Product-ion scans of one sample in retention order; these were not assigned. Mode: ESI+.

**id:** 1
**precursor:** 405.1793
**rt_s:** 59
341.163 384
297.101 443
263.080 2585
246.073 754
245.069 7245
237.082 546
235.084 2583
227.059 2367
219.073 475
218.077 777
217.074 9999
200.066 326
199.064 5927
191.059 424
182.059 349
181.053 2783
163.073 341
159.032 322
149.059 353
143.108 722
125.098 714
105.032 353
END

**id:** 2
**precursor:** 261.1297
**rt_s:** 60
261.130 9999
217.073 2182
199.063 1040
181.051 709
180.090 1543
171.084 2396
169.029 558
167.025 551
143.106 992
131.003 881
127.052 599
125.095 1095
118.046 902
107.086 1157
91.053 585
END

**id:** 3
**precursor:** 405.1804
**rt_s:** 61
341.162 695
263.080 1653
246.071 759
245.070 6752
236.090 431
235.085 2519
227.058 1131
219.072 1012
218.079 1782
217.074 9999
199.063 7631
182.053 522
181.052 2019
163.074 937
149.059 587
107.087 474
105.034 689
END

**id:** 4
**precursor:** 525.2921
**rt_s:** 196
525.290 9999
523.280 133
365.134 185
337.104 418
283.154 652
281.134 229
268.164 189
267.159 1473
267.123 191
266.144 196
265.142 1025
213.123 152
209.077 168
149.061 275
123.042 532
END

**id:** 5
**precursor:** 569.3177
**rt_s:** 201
569.318 9999
567.306 165
405.166 157
381.090 183
365.142 108
337.107 190
329.126 199
327.182 109
325.101 109
323.148 484
305.152 111
302.137 117
301.137 160
287.075 130
283.124 261
268.160 160
267.159 1355
253.141 116
250.118 213
249.112 1142
237.113 179
219.102 112
END

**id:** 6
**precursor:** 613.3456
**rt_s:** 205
613.345 9999
367.210 132
366.143 106
365.142 101
355.176 307
353.231 89
353.190 207
351.179 341
349.168 112
337.103 146
319.109 1218
316.071 89
301.098 509
289.107 95
285.131 684
281.085 87
269.162 108
268.160 361
267.158 909
263.080 213
245.071 231
181.049 143
END

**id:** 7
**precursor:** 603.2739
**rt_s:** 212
433.179 516
417.171 401
416.171 2336
415.167 9999
281.094 484
264.086 798
263.082 6659
246.075 449
245.072 4072
227.061 2212
END

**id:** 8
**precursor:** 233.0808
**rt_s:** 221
233.080 6581
219.016 1055
216.029 3935
215.024 6733
202.013 1260
201.010 980
198.019 3486
197.013 9774
184.005 3444
182.996 1437
180.007 2927
179.004 7265
167.000 1130
165.996 1661
163.028 1361
161.995 2900
160.993 7065
149.060 1947
145.017 919
106.039 4282
105.035 9999
77.040 1538
END

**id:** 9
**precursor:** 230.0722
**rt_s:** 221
216.028 360
215.025 5712
202.016 511
197.014 5346
184.005 887
179.003 4685
165.995 757
163.029 425
160.992 4072
150.064 412
149.061 4455
147.984 682
145.018 423
119.003 349
106.038 751
105.035 9999
100.992 411
95.050 371
77.040 720
END

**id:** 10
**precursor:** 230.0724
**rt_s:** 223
215.025 5244
202.017 547
198.018 344
197.014 5932
184.006 798
179.003 4477
165.996 632
163.030 467
160.992 3877
150.064 340
149.061 3935
147.985 638
106.038 439
105.035 9999
100.992 350
95.050 451
77.040 772
END

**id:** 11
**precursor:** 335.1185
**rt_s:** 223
286.072 394
285.068 3769
268.060 392
267.057 3823
249.046 1752
230.072 7568
225.067 713
216.028 332
215.025 5839
207.056 1802
198.018 418
197.014 5253
181.040 1072
180.007 349
179.003 4087
163.029 2732
160.993 3549
149.061 2270
145.019 1935
106.038 671
105.035 9999
100.992 467
END

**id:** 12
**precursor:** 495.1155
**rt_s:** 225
305.032 1294
304.036 601
303.033 4045
287.018 515
286.073 1300
285.068 9999
285.023 2023
283.155 714
269.057 451
268.059 1006
267.057 9657
250.049 493
249.047 2910
233.080 724
216.029 473
215.025 4565
197.014 3974
181.051 1553
179.004 3476
160.994 2198
145.018 471
105.035 471
END

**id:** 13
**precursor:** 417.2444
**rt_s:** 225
247.091 1632
233.081 2138
229.078 841
211.097 704
211.071 302
167.071 511
150.066 613
149.061 9999
133.088 322
105.035 2780
89.062 655
END

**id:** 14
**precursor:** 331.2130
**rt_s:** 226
331.213 9999
329.197 672
286.069 182
285.067 1039
267.056 858
249.045 649
233.036 173
230.072 2171
225.065 257
215.024 1893
207.056 333
198.017 194
197.013 1183
181.041 352
179.003 1302
163.029 815
160.992 819
149.061 3147
145.018 566
106.038 521
105.034 3149
100.992 227
END

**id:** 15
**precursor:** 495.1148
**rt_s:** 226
319.109 4025
305.032 1459
303.033 3889
302.103 1659
301.099 9999
286.072 1725
285.067 9315
285.023 1006
284.095 710
283.155 1214
283.088 3144
268.060 1315
267.057 9193
249.046 2578
233.080 1178
216.030 693
215.025 4453
197.014 4475
181.050 870
179.004 2556
160.993 2475
151.040 3657
END

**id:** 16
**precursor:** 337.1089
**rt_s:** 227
337.109 1199
335.186 640
286.074 826
285.067 3759
267.056 2474
249.046 1758
230.072 5380
225.068 556
216.028 546
215.025 7055
207.054 646
198.019 373
197.014 6132
181.038 976
179.003 5732
163.030 2917
160.993 3508
157.018 418
149.060 2644
145.018 1874
106.038 1073
105.035 9999
END

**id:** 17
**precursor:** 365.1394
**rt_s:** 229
365.140 5566
363.217 879
363.180 727
349.198 1032
293.140 1316
285.068 2174
267.059 2160
265.097 859
251.130 3635
247.090 831
233.043 776
215.026 9999
209.074 1420
197.014 9101
191.061 1648
179.003 6601
163.028 734
160.992 6108
149.062 2002
149.014 796
123.082 782
105.034 1385
END

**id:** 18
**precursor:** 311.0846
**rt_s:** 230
311.085 1743
245.105 1117
230.082 420
218.025 1047
173.060 756
157.081 579
156.078 9999
156.013 3901
155.070 767
154.062 1009
149.061 341
141.056 421
127.051 339
108.046 3479
105.035 322
92.051 1468
END

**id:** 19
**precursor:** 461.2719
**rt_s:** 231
385.048 524
344.177 515
267.061 581
253.150 305
251.162 362
251.129 418
249.149 3359
249.114 481
234.083 1196
233.080 9999
215.025 524
177.118 450
133.088 609
89.061 979
END

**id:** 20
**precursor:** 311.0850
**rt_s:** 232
311.085 1361
245.106 1048
230.083 486
218.025 742
173.060 973
157.081 559
156.078 9999
156.013 3532
155.070 655
154.063 1105
141.055 511
127.052 428
108.046 4209
92.051 1626
END

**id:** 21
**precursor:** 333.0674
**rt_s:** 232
333.068 2373
331.217 1329
277.097 1059
251.080 732
233.076 796
215.027 780
207.057 1584
197.014 1409
181.041 844
163.026 780
161.067 772
160.992 669
150.066 1544
149.061 9999
139.010 629
123.081 947
105.034 4792
END

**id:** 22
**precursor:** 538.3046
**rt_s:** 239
538.304 9999
535.799 418
535.294 1418
337.110 621
333.067 500
325.168 302
325.130 426
317.100 454
311.152 349
299.085 256
277.104 564
267.158 242
259.090 256
233.081 998
218.098 242
195.088 305
181.054 324
177.114 377
147.118 371
144.078 498
133.088 1418
89.061 500
END

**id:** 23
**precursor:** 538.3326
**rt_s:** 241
535.309 698
337.110 1170
329.164 789
325.140 627
261.106 726
247.091 641
211.132 613
193.125 1008
177.116 2734
175.115 1127
155.102 768
147.118 740
144.078 613
134.095 634
133.088 9999
124.083 2142
111.076 768
102.068 2756
89.061 7817
87.045 1952
80.056 1276
73.031 719
END

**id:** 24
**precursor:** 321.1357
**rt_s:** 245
321.135 9999
215.025 696
211.075 480
167.028 720
139.009 517
137.101 474
137.062 480
131.004 499
123.083 468
107.087 499
105.033 862
END

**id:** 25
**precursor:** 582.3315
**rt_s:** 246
582.330 6044
580.329 511
579.829 379
579.322 951
465.230 431
464.223 1063
365.138 302
344.174 319
343.171 9999
337.111 1405
267.160 698
267.125 330
177.115 1517
133.088 4255
124.081 1413
102.069 612
89.061 2075
87.046 351
80.056 316
73.031 532
END

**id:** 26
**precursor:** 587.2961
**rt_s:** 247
587.296 1239
465.232 780
464.225 789
345.177 333
344.174 2391
343.171 9999
END

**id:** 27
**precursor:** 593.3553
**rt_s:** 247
365.141 3181
361.188 2297
349.185 2580
345.181 1892
344.176 2107
337.109 1922
308.178 1431
307.173 6782
283.176 2254
213.131 1499
189.131 2334
187.114 1817
177.116 2986
173.062 1481
147.082 1333
144.079 1437
133.087 7074
131.052 2192
115.040 1720
107.050 9999
89.061 4206
87.045 1916
END

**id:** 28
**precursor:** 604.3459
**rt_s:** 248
604.346 9999
602.342 227
601.840 534
601.333 782
391.218 151
365.142 358
351.222 170
349.199 168
337.107 316
299.144 200
295.156 175
291.150 164
289.109 265
264.998 148
221.141 210
188.107 205
177.113 422
144.080 439
133.087 607
123.046 156
122.065 261
89.062 505
END

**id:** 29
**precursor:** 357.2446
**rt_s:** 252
357.244 1198
339.233 531
321.219 893
293.226 1971
276.204 471
275.216 1722
258.190 496
248.203 616
193.125 951
175.115 545
165.130 609
163.079 587
147.118 3369
133.102 1041
131.091 514
130.088 7392
129.104 817
105.072 425
105.036 751
91.056 456
85.085 504
84.083 9999
END

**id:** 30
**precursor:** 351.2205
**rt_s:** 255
351.220 9999
349.202 1022
349.169 3278
334.209 153
333.208 421
303.201 326
247.086 143
229.082 111
107.086 138
105.037 145
END

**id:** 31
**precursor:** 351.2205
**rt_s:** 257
351.220 9999
349.205 875
349.170 1178
333.211 294
305.177 80
303.197 183
302.191 76
265.099 89
215.064 95
153.095 72
149.013 72
131.004 137
110.075 89
107.088 79
END

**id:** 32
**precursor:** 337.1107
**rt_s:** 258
337.109 2375
335.188 9999
245.118 334
215.027 704
197.015 888
179.004 409
151.010 646
123.043 342
105.034 337
101.061 458
END

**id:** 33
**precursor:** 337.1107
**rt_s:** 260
337.107 1405
335.188 9999
215.023 443
209.083 315
197.016 575
151.011 355
149.014 572
131.004 358
123.084 438
END

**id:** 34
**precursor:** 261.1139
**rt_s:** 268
261.114 9999
233.037 482
216.028 454
215.028 2250
199.019 372
198.019 493
197.016 1784
180.007 498
179.004 2085
175.027 421
160.995 750
160.088 394
149.014 1324
131.003 509
105.035 1789
93.073 383
END

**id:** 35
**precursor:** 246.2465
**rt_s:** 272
246.246 9999
244.213 387
228.235 2666
215.024 696
202.223 682
197.017 635
184.209 316
179.003 353
160.994 991
154.076 323
135.082 268
106.087 492
105.036 995
102.093 435
88.077 1090
70.066 618
END

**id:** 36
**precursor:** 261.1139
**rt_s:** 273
261.114 9999
219.179 344
216.029 1271
215.027 4502
202.019 399
198.019 1650
197.015 3916
191.063 464
184.006 596
180.007 708
179.004 3159
166.998 323
165.998 380
161.996 784
160.993 2345
149.098 323
147.986 385
133.017 350
115.008 320
112.992 312
106.042 323
105.035 2719
END

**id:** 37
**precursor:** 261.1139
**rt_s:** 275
261.113 9999
217.027 292
216.029 1189
215.025 3689
211.030 295
202.016 452
201.010 292
199.015 301
198.019 1183
197.015 3391
184.006 548
180.010 1346
179.004 2658
165.996 446
161.996 617
160.993 2676
147.986 798
133.017 406
131.003 612
115.008 491
106.039 629
105.035 2220
END

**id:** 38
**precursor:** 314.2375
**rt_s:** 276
314.238 1936
255.164 743
215.026 701
210.065 615
209.063 1811
197.016 435
179.005 615
160.996 467
153.073 583
150.065 1454
149.062 9457
144.103 1130
135.118 589
121.107 314
107.087 461
106.038 528
105.035 5439
86.033 896
85.030 9999
84.081 320
83.087 371
74.098 739
END

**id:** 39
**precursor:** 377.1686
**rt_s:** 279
313.101 3559
296.094 1069
295.090 7118
277.079 2968
258.105 9999
255.058 486
237.047 474
216.030 844
215.026 8417
209.072 1182
206.091 1553
198.018 604
197.086 2171
197.015 7231
191.062 1571
179.004 5756
173.051 905
163.077 457
160.994 4519
154.077 520
145.071 806
105.035 2993
END

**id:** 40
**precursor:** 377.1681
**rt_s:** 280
313.101 3798
296.094 882
295.090 7543
277.079 2903
258.105 9999
255.058 597
233.038 928
216.031 614
215.026 9501
209.071 1533
206.090 1216
198.017 669
197.085 2085
197.015 8080
191.062 2066
189.047 739
179.004 6694
173.050 1030
160.993 5248
154.076 906
145.072 852
105.035 3442
END

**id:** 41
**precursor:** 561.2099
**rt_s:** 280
342.099 1254
341.095 7904
324.089 1982
323.186 732
323.149 889
323.085 9999
321.170 695
321.138 605
314.105 1262
313.100 5947
296.094 663
295.090 6630
277.078 1172
262.117 857
261.114 4428
255.060 1175
237.047 701
215.025 4108
197.014 2995
179.004 2561
163.080 524
160.994 2092
END

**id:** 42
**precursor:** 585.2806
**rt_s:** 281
585.278 2235
465.227 626
464.221 3029
463.216 7851
462.210 9999
445.206 673
420.230 545
419.226 1720
405.205 668
404.202 2444
403.194 949
390.186 1503
361.215 662
360.212 1898
349.203 518
346.195 954
345.181 521
344.181 1747
331.174 703
299.143 594
297.127 958
261.113 984
END

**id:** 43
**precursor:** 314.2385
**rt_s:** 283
314.238 430
277.222 327
215.025 934
179.002 364
177.131 452
165.127 552
159.119 331
151.114 360
150.064 1445
149.061 9999
133.105 327
125.097 640
119.088 324
117.071 353
109.103 673
106.038 423
105.071 515
105.035 6030
95.087 662
93.071 632
85.031 1420
81.071 960
END

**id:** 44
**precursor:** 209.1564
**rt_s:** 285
183.152 315
154.077 323
150.065 360
149.061 5146
138.129 345
114.093 551
107.086 525
106.038 326
105.071 806
105.035 9999
98.064 326
95.052 1027
77.039 371
70.066 345
END

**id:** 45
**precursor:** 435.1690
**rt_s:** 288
435.169 9999
433.260 1300
433.226 695
415.239 1365
397.225 931
377.162 1521
317.141 974
246.142 926
245.141 6620
235.136 2425
228.134 981
227.130 9496
215.026 665
189.114 4011
175.115 1305
171.104 5024
153.092 1003
135.082 945
125.098 6220
107.086 1493
97.103 3711
83.088 639
END

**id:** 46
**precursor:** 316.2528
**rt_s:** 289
316.252 1986
257.178 965
155.145 569
149.062 749
144.104 1201
105.035 441
86.033 448
85.030 9999
END

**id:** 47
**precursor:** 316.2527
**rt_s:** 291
316.251 1520
257.177 860
253.088 1003
210.065 937
209.062 4165
181.067 385
155.145 532
154.076 301
153.071 1733
152.064 772
150.064 743
149.061 6376
144.103 1317
105.035 3928
95.086 370
86.033 453
85.030 9999
END

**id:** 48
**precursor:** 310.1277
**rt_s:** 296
184.968 562
168.957 477
166.958 9999
118.033 2444
116.018 3708
100.022 1174
71.014 1803
END

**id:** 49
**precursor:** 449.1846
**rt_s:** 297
449.184 9999
447.282 292
447.245 168
351.216 164
334.101 537
333.207 123
333.098 2231
261.111 302
247.085 114
245.144 194
233.081 399
227.130 144
205.087 119
193.120 123
179.066 94
179.005 102
171.105 135
157.019 113
149.061 94
139.113 110
125.098 251
105.035 112
END

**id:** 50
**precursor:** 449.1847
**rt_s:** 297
449.184 9999
447.277 249
447.251 168
447.202 94
335.106 118
334.104 458
333.099 2856
287.123 95
261.110 198
259.089 126
257.107 101
233.080 489
215.022 100
207.054 110
197.013 335
175.026 95
163.074 129
159.081 121
149.061 180
125.098 111
105.036 293
97.066 101
END

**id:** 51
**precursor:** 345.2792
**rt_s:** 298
227.222 1048
226.219 9999
179.073 335
163.076 2209
149.059 556
145.104 409
135.049 363
105.035 3047
END

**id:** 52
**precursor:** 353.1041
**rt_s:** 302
353.104 9999
351.214 2571
285.067 471
223.097 464
217.077 514
197.014 1028
195.000 508
185.053 762
181.085 718
179.004 1152
171.034 526
165.059 501
163.110 501
160.990 724
157.018 1053
151.113 687
135.083 464
121.105 582
121.029 681
105.070 489
105.032 910
95.087 483
END

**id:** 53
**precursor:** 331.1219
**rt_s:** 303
197.013 462
179.003 379
166.060 771
165.056 8315
150.065 994
149.061 7465
122.033 765
121.029 9999
107.086 355
105.035 3100
85.030 323
END

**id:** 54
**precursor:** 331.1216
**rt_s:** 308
189.110 309
166.059 677
165.055 9101
150.064 618
149.061 9999
125.097 558
122.032 459
121.029 5649
106.038 515
105.034 5078
END

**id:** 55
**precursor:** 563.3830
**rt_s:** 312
563.380 9999
561.343 936
447.279 326
353.101 443
351.185 239
337.105 294
329.162 186
323.147 388
323.082 250
321.170 177
291.125 188
269.141 291
261.112 704
259.088 179
215.022 289
209.081 188
197.010 268
189.050 197
179.002 218
165.090 177
139.007 174
123.043 216
END

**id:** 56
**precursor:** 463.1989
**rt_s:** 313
463.200 9999
461.293 324
461.261 164
460.366 208
348.119 514
347.115 2510
277.176 166
269.133 142
262.113 195
261.113 314
237.113 140
233.081 788
197.016 148
179.005 142
175.028 212
149.060 181
149.016 164
144.104 162
137.059 148
123.043 203
97.065 143
END

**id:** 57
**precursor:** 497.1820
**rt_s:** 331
497.182 9999
383.100 127
382.102 359
381.098 1064
375.148 141
337.112 123
305.103 179
295.150 137
262.115 228
261.111 991
237.104 137
234.083 330
233.081 1402
209.079 180
197.015 292
195.101 140
179.107 136
163.077 130
157.085 136
139.076 188
137.056 151
123.082 139
END

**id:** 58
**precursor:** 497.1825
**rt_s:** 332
497.182 9999
382.101 478
381.098 1284
305.105 213
262.115 148
261.111 1277
237.109 186
234.081 228
233.080 1765
223.094 156
215.026 216
197.012 153
181.083 210
177.090 197
160.990 188
157.083 199
157.017 234
149.058 154
139.006 150
138.068 183
123.040 146
121.063 159
END

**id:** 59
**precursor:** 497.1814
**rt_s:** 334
497.182 9999
382.100 735
381.097 3091
261.113 367
234.084 485
233.080 4084
157.086 134
END

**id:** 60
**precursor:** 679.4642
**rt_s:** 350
679.464 9999
677.456 156
438.198 116
366.142 246
365.234 123
365.140 1032
364.126 148
363.221 112
363.118 261
341.166 113
338.111 153
337.105 819
327.136 106
293.135 102
261.106 116
251.127 89
237.113 124
209.079 123
164.079 99
163.076 97
137.055 118
123.042 277
END

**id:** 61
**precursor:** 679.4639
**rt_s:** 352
679.464 9999
367.204 247
367.173 325
367.143 330
366.142 1449
365.231 220
365.136 6825
364.119 295
363.119 765
338.110 918
337.106 3972
163.076 336
END

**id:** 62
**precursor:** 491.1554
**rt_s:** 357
476.111 1423
475.108 4482
389.092 1268
372.085 424
371.082 2158
345.066 517
335.099 1091
334.097 9999
285.066 1077
273.077 379
267.055 1020
249.044 545
215.023 1393
197.013 1210
179.002 963
160.991 921
150.063 1077
149.060 9184
106.037 513
105.034 5995
END

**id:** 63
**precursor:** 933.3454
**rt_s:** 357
638.240 432
637.237 1254
621.229 1109
620.230 3393
619.227 9999
469.050 1217
451.039 330
END

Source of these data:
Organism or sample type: Homo sapiens
Acquired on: maXis
Preparation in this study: Stool swabs extracted in 1:9 water:ethanol overnight at -20 C; milk extracted with methanol (1:4), resuspended in 1:1 methanol:water. C18 UHPLC, Bruker maXis HD qToF, positive mode MS/MS.
Clinical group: preterm infant
Method: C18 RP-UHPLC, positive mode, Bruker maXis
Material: infant stool
Data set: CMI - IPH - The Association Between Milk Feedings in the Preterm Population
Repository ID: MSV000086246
